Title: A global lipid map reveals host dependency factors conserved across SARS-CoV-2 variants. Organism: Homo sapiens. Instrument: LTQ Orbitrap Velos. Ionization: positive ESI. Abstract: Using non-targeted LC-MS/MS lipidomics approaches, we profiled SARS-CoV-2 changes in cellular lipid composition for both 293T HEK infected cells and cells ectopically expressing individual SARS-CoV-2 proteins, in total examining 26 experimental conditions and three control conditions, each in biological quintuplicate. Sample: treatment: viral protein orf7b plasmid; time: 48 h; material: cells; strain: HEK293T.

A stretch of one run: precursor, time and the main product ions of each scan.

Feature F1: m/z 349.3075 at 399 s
89.089 : 15
123.136 : 26
128.125 : 22
132.983 : 23
135.063 : 28
149.124 : 99
151.170 : 23
171.112 : 20
178.862 : 6
195.154 : 47
197.177 : 17
209.231 : 22
221.190 : 23
223.158 : 38
233.209 : 64
240.299 : 15
246.985 : 15
250.914 : 50
257.236 : 14
258.284 : 10
267.132 : 16
303.292 : 15
304.353 : 24
307.208 : 12
321.228 : 13
331.323 : 100
332.399 : 9
339.844 : 20

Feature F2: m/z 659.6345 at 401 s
199.170 : 15
320.332 : 15
331.293 : 20
397.436 : 43
446.179 : 16
459.357 : 60
460.399 : 39
482.681 : 16
508.207 : 22
516.458 : 100
517.290 : 23
519.473 : 38
524.833 : 29
532.589 : 17
536.601 : 29
575.307 : 33
576.704 : 21
577.369 : 31
588.990 : 38
598.526 : 23
601.729 : 15
615.719 : 19
617.252 : 15
624.480 : 34
628.063 : 31
635.510 : 30
641.641 : 86
642.657 : 85

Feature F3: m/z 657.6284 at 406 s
227.107 : 5
262.159 : 5
283.006 : 7
298.331 : 4
303.300 : 5
329.401 : 100
351.159 : 6
375.063 : 4
385.849 : 5
391.449 : 6
424.883 : 5
469.485 : 8
487.496 : 7
515.538 : 8
516.262 : 5
522.009 : 5
542.421 : 6
563.358 : 12
575.235 : 9
597.182 : 7
598.140 : 7
599.242 : 7
600.449 : 6
625.453 : 9
635.411 : 5
639.420 : 10
640.571 : 21
641.622 : 10

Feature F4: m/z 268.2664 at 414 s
163.029 : 7
187.201 : 21
196.167 : 33
208.230 : 50
223.149 : 12
226.168 : 27
240.281 : 54
251.226 : 26
259.296 : 100

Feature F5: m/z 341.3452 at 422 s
86.108 : 13
108.087 : 17
114.071 : 100
116.139 : 17
129.155 : 4
141.162 : 11
185.195 : 5
209.109 : 3
212.223 : 27
227.247 : 37
237.180 : 6
241.294 : 9
250.149 : 4
257.021 : 3
269.027 : 3
281.300 : 26
282.317 : 7
283.026 : 7
285.303 : 10
292.325 : 4
297.092 : 5
299.323 : 32
309.283 : 5
322.341 : 70
323.333 : 68
324.277 : 7
325.238 : 10

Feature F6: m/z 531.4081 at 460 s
104.107 : 5
184.074 : 100
185.078 : 36
186.079 : 23

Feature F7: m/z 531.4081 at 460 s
184.078 : 100
185.080 : 34
186.112 : 13
472.424 : 3
512.495 : 74
513.475 : 46

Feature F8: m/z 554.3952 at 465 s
164.048 : 5
184.055 : 6
219.242 : 4
255.290 : 6
264.277 : 6
265.234 : 7
271.277 : 7
287.210 : 6
301.225 : 8
321.301 : 7
339.290 : 8
345.194 : 5
365.391 : 6
369.278 : 9
413.433 : 36
437.387 : 9
451.416 : 12
452.346 : 5
478.486 : 5
493.475 : 9
495.272 : 9
496.417 : 16
498.180 : 4
511.418 : 11
518.286 : 5
536.457 : 100
537.415 : 94
554.387 : 11

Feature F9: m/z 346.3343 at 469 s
85.040 : 6
88.114 : 4
95.117 : 9
98.119 : 6
107.121 : 6
110.127 : 4
112.144 : 4
116.136 : 5
121.107 : 28
122.159 : 10
129.150 : 4
135.131 : 24
137.162 : 4
138.139 : 4
143.147 : 3
149.151 : 17
151.147 : 4
153.180 : 4
163.184 : 5
164.215 : 5
210.157 : 3
254.321 : 54
271.316 : 14
272.304 : 100
273.095 : 3
286.326 : 13
310.162 : 4
328.380 : 36

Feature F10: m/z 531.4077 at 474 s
104.108 : 43
105.111 : 11
184.074 : 100
185.078 : 28
186.079 : 6
512.395 : 10
531.405 : 7

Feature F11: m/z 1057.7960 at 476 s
511.493 : 22
528.679 : 8
529.716 : 100
543.476 : 8
631.892 : 4
632.568 : 26

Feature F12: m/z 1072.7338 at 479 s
104.107 : 100
146.983 : 5
485.266 : 79
492.310 : 76
544.340 : 34
551.384 : 37

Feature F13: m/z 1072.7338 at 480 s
485.291 : 16
492.339 : 27
536.400 : 4
543.732 : 13
544.385 : 93
545.360 : 5
550.604 : 8
551.408 : 100
625.480 : 4
632.574 : 6

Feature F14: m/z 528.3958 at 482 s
184.091 : 41
509.804 : 9
510.474 : 100
511.479 : 27

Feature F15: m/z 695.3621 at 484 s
184.076 : 79
363.022 : 24
415.215 : 15
505.451 : 39
506.498 : 99
507.370 : 21
531.347 : 36
578.369 : 16
591.562 : 16
610.360 : 23
612.551 : 35
613.365 : 100
619.488 : 35
620.478 : 15
621.407 : 21
632.756 : 28
634.879 : 46
635.554 : 43
636.487 : 32
637.202 : 14
639.620 : 38
652.663 : 20
665.753 : 16
675.485 : 18
676.749 : 36
677.621 : 57
678.426 : 20
679.421 : 15

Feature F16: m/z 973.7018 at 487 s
346.338 : 14
469.312 : 18
486.499 : 7
487.347 : 100
912.609 : 7

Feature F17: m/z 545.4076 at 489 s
99.908 : 5
104.107 : 23
146.983 : 9
191.912 : 6
273.981 : 11
287.277 : 5
315.341 : 11
324.155 : 5
346.334 : 100
457.034 : 5
461.078 : 6
485.268 : 9
486.269 : 45
513.058 : 6

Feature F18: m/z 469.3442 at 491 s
100.015 : 5
105.072 : 5
121.101 : 5
155.011 : 67
169.077 : 5
239.048 : 22
272.298 : 30
315.340 : 41
324.041 : 5
329.152 : 5
346.334 : 5
357.166 : 5
397.184 : 5
413.056 : 49
421.764 : 5
430.081 : 5
453.304 : 5
469.341 : 100

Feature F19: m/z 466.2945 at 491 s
120.967 : 10
176.994 : 2
195.004 : 10
255.233 : 1
346.335 : 33
368.316 : 2
386.328 : 7
448.283 : 9
466.294 : 100

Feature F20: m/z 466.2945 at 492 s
120.956 : 3
195.067 : 3
368.405 : 22
448.380 : 100
449.414 : 16

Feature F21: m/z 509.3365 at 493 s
447.331 : 3
448.323 : 87
448.945 : 4
465.337 : 3
466.315 : 100
491.296 : 16

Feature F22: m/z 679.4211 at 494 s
177.208 : 3
184.066 : 4
291.343 : 5
301.216 : 7
335.417 : 3
379.386 : 3
401.311 : 18
617.390 : 5
660.209 : 5
661.457 : 92
662.514 : 100

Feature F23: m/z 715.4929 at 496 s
181.032 : 13
197.244 : 9
241.173 : 14
327.298 : 14
351.171 : 29
357.169 : 10
373.206 : 8
469.699 : 12
527.299 : 42
545.421 : 9
570.072 : 22
571.201 : 24
612.463 : 29
623.479 : 20
625.680 : 12
630.482 : 9
633.046 : 35
634.320 : 25
647.163 : 12
654.090 : 12
655.226 : 49
656.540 : 45
657.476 : 84
658.534 : 19
680.404 : 11
685.826 : 11
697.583 : 100
698.520 : 15

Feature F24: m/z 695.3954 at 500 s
227.109 : 15
234.001 : 17
279.314 : 13
317.100 : 9
338.689 : 24
363.279 : 14
378.794 : 12
433.431 : 14
477.508 : 20
493.723 : 31
505.384 : 40
507.492 : 21
531.480 : 18
533.717 : 16
543.612 : 13
547.644 : 11
592.321 : 30
602.521 : 11
610.505 : 11
613.267 : 100
634.406 : 14
635.385 : 29
636.595 : 52
639.430 : 64
665.516 : 20
676.567 : 67
677.432 : 46
678.206 : 69

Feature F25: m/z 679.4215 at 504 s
597.130 : 5
618.215 : 3
619.301 : 3
621.114 : 3
660.921 : 7
661.703 : 19
662.470 : 100

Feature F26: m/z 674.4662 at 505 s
184.017 : 41
221.056 : 13
376.874 : 10
402.366 : 15
490.445 : 10
504.099 : 33
529.492 : 13
531.390 : 44
544.071 : 22
545.282 : 23
551.457 : 17
570.160 : 13
571.550 : 10
587.443 : 13
589.312 : 49
591.840 : 30
601.263 : 35
602.277 : 12
613.295 : 19
614.726 : 57
615.480 : 100
616.416 : 16
631.372 : 27
638.709 : 11
639.398 : 11
655.484 : 10
656.752 : 35
657.460 : 54

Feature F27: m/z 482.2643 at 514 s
104.107 : 30
167.980 : 31
184.073 : 4
421.211 : 69
439.221 : 3
482.263 : 100

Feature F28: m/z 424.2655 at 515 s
105.129 : 12
225.093 : 36
301.138 : 100
329.173 : 7

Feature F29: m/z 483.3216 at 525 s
106.919 : 6
153.145 : 9
171.143 : 18
177.146 : 6
221.147 : 9
227.092 : 73
239.276 : 6
255.236 : 8
259.280 : 12
263.107 : 7
271.178 : 6
287.188 : 7
295.102 : 6
337.152 : 7
340.341 : 9
394.272 : 6
399.097 : 18
401.183 : 32
409.457 : 15
423.248 : 17
425.226 : 22
438.304 : 7
439.393 : 13
441.718 : 6
457.919 : 6
465.331 : 46
466.389 : 100
474.341 : 10

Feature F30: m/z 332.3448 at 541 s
91.046 : 5
101.919 : 17
106.015 : 52
108.052 : 7
126.061 : 4
156.134 : 9
167.999 : 21
175.073 : 5
181.094 : 10
191.182 : 16
231.045 : 15
240.299 : 100
247.049 : 72
253.985 : 12
263.962 : 29
271.308 : 20
272.185 : 44
273.286 : 11
274.813 : 79
284.686 : 18
286.356 : 22
287.278 : 17
290.257 : 41
297.074 : 5
315.248 : 39

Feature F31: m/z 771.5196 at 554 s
181.083 : 18
436.959 : 13
446.428 : 13
465.286 : 10
467.331 : 19
492.341 : 11
527.341 : 10
529.241 : 85
530.271 : 100
577.410 : 11
586.427 : 14
607.962 : 10
631.513 : 11
642.593 : 14
668.432 : 15
678.623 : 15
686.540 : 28
687.421 : 16
689.373 : 40
698.482 : 15
703.231 : 17
707.180 : 21
711.730 : 13
712.830 : 27
713.461 : 21
745.008 : 16
753.354 : 22
754.786 : 13

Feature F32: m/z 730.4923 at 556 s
379.247 : 10
489.219 : 9
527.326 : 13
543.334 : 3
545.107 : 49
583.301 : 38
599.942 : 15
601.134 : 100
639.457 : 7
657.336 : 12
695.517 : 5
712.605 : 5
713.602 : 19

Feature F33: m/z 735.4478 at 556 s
185.021 : 3
301.198 : 11
302.162 : 5
427.484 : 7
435.421 : 6
457.331 : 100
458.228 : 6
608.605 : 5
631.491 : 7
632.497 : 4
639.556 : 12
647.446 : 4
653.467 : 9
661.439 : 18
671.437 : 3
675.445 : 14
683.900 : 4
692.502 : 4
716.633 : 4
717.779 : 4
718.681 : 3

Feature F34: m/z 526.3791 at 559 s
184.053 : 37
185.041 : 12
186.087 : 3
506.544 : 4
507.427 : 100
508.401 : 54

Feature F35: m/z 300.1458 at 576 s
107.889 : 1
155.001 : 1
199.104 : 1
216.831 : 1
268.265 : 5
269.269 : 1
282.282 : 1
284.825 : 1
300.146 : 100

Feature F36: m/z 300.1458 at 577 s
89.116 : 14
97.015 : 6
99.108 : 6
106.100 : 4
111.063 : 9
123.102 : 9
134.066 : 5
138.004 : 8
210.915 : 7
215.057 : 11
225.145 : 5
240.299 : 8
241.241 : 6
244.105 : 4
257.224 : 5
268.295 : 74
273.332 : 4
282.337 : 100
283.255 : 42
290.275 : 7

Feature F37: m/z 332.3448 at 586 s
121.981 : 32
135.028 : 14
146.171 : 14
163.046 : 36
233.250 : 19
246.935 : 50
248.115 : 18
251.066 : 5
254.191 : 44
256.095 : 11
258.289 : 31
264.247 : 28
291.230 : 46
314.390 : 100
315.177 : 57

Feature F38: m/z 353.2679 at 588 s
127.919 : 1
127.927 : 1
128.954 : 2
137.148 : 1
142.981 : 1
143.102 : 1
189.941 : 1
196.232 : 1
202.848 : 1
217.217 : 1
223.051 : 1
223.927 : 1
229.802 : 1
233.974 : 1
243.164 : 1
285.247 : 1
297.156 : 1
318.037 : 1
324.028 : 1
332.996 : 1
353.268 : 100

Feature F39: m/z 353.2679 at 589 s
81.076 : 9
97.039 : 7
99.113 : 8
125.135 : 13
129.082 : 5
137.089 : 15
151.186 : 7
165.177 : 9
173.171 : 6
177.200 : 3
181.117 : 5
183.199 : 6
191.228 : 4
209.165 : 3
220.200 : 28
227.178 : 5
241.201 : 4
243.291 : 6
263.294 : 6
282.255 : 11
283.178 : 12
287.713 : 9
293.168 : 35
295.335 : 7
317.391 : 20
333.721 : 6
334.338 : 10
335.375 : 100

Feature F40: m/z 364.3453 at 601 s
253.298 : 7
254.282 : 23
270.309 : 3
271.333 : 25
272.294 : 100
290.287 : 71
345.347 : 18
346.332 : 56

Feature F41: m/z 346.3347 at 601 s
95.129 : 4
96.081 : 4
98.107 : 3
112.108 : 3
121.135 : 9
122.122 : 4
135.130 : 9
136.140 : 3
149.029 : 5
172.198 : 3
254.320 : 33
272.341 : 100

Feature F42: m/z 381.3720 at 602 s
101.955 : 59
133.033 : 65
143.930 : 57
166.884 : 68
195.065 : 67
224.063 : 65
229.908 : 61
230.908 : 65
244.991 : 100
265.306 : 65
339.911 : 62
346.328 : 61

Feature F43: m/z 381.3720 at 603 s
321.356 : 6
323.228 : 5
345.324 : 7
363.294 : 23
364.387 : 100
365.343 : 5

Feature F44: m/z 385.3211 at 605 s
324.328 : 50
385.321 : 100

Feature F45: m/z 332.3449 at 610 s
101.977 : 4
103.107 : 3
119.132 : 7
225.077 : 4
249.970 : 5
251.139 : 4
264.275 : 7
271.302 : 5
272.289 : 6
286.152 : 8
290.172 : 11
313.284 : 100
314.343 : 29

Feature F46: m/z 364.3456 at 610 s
98.940 : 3
172.199 : 3
248.235 : 5
253.318 : 7
271.311 : 20
272.332 : 100
289.222 : 9
346.382 : 67

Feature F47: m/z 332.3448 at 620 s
70.058 : 21
80.936 : 5
106.119 : 38
107.104 : 19
182.214 : 4
191.088 : 4
199.054 : 15
214.172 : 6
227.275 : 25
234.201 : 11
240.288 : 42
244.176 : 7
274.150 : 11
304.194 : 15
314.373 : 100

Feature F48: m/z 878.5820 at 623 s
453.449 : 4
471.465 : 4
527.387 : 25
572.593 : 3
577.591 : 12
579.719 : 9
583.429 : 16
605.612 : 12
636.089 : 5
637.210 : 29
639.535 : 8
675.509 : 14
691.967 : 19
693.221 : 86
731.432 : 80
747.588 : 24
748.466 : 30
749.348 : 100
749.963 : 7
787.625 : 15
796.209 : 9
796.893 : 6
804.600 : 11
805.306 : 9
819.709 : 7
843.520 : 25
860.784 : 7
861.849 : 4

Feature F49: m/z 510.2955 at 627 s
104.107 : 10
167.980 : 44
449.242 : 100
467.252 : 5
510.295 : 87

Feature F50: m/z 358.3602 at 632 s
106.146 : 24
150.069 : 6
181.156 : 5
268.314 : 13
298.336 : 13
300.149 : 14
314.715 : 10
340.412 : 100

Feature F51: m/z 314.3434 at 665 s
296.296 : 10
314.343 : 100
